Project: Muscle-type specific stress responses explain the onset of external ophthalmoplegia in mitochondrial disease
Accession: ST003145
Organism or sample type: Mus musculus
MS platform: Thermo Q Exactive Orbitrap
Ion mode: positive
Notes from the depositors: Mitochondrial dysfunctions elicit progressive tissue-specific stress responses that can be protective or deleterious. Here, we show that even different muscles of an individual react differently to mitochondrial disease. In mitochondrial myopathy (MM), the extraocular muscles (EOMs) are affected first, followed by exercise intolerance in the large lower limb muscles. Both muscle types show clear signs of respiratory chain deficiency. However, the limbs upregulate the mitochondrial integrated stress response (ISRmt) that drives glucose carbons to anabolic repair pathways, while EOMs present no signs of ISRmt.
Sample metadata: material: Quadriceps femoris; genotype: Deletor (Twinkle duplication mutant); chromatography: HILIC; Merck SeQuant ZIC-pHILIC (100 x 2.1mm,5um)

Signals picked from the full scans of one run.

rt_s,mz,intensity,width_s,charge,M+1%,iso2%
827,369.250,4.7e5,18,1,21,-
827,136.022,4.1e5,88,-,-,-
827,70.065,2.9e5,6,-,-,-
828,83.060,2.2e6,13,-,-,-
828,59.061,1.8e6,8,-,-,-
828,123.055,1.7e6,47,-,-,-
828,90.055,9.6e5,27,-,-,-
828,104.104,4.5e5,5,-,-,-
828,185.129,3.0e5,14,-,-,-
833,83.060,2.1e6,7,-,-,-
833,204.134,2.6e5,13,-,-,-
833,401.239,2.3e5,15,1,20,-
833,186.124,1.5e5,15,1,23,-
834,340.223,6.6e5,17,1,16,-
835,104.071,1.8e6,11,-,-,-
835,115.087,1.4e6,18,1,7,-
835,61.040,1.2e6,65,1,2,-
835,70.065,8.2e5,11,1,6,-
835,229.155,4.5e5,18,-,-,-
835,72.081,4.0e5,6,-,-,-
837,83.060,2.0e6,8,-,-,-
837,228.171,1.2e6,18,1,15,-
837,183.149,4.3e5,18,1,13,-
837,265.112,3.9e5,18,-,-,-
837,139.123,3.8e5,102,-,-,-
838,218.150,1.4e6,12,1,10,-
838,177.087,9.8e5,13,1,7,2
839,213.639,1.8e5,6,-,-,-
840,59.061,1.7e6,18,-,-,-
842,70.065,5.2e5,12,-,-,-
846,156.077,2.7e6,8,-,-,-
846,83.060,1.9e6,21,-,-,-
846,76.076,5.4e5,17,1,5,-
847,104.107,2.0e6,7,-,-,-
847,137.046,5.9e5,7,-,-,-
848,231.969,1.9e5,24,-,-,-
851,104.107,9.7e5,5,-,-,-
853,134.118,3.7e5,21,-,-,-
858,86.060,2.2e5,112,-,-,-
862,325.161,1.5e5,18,1,14,-
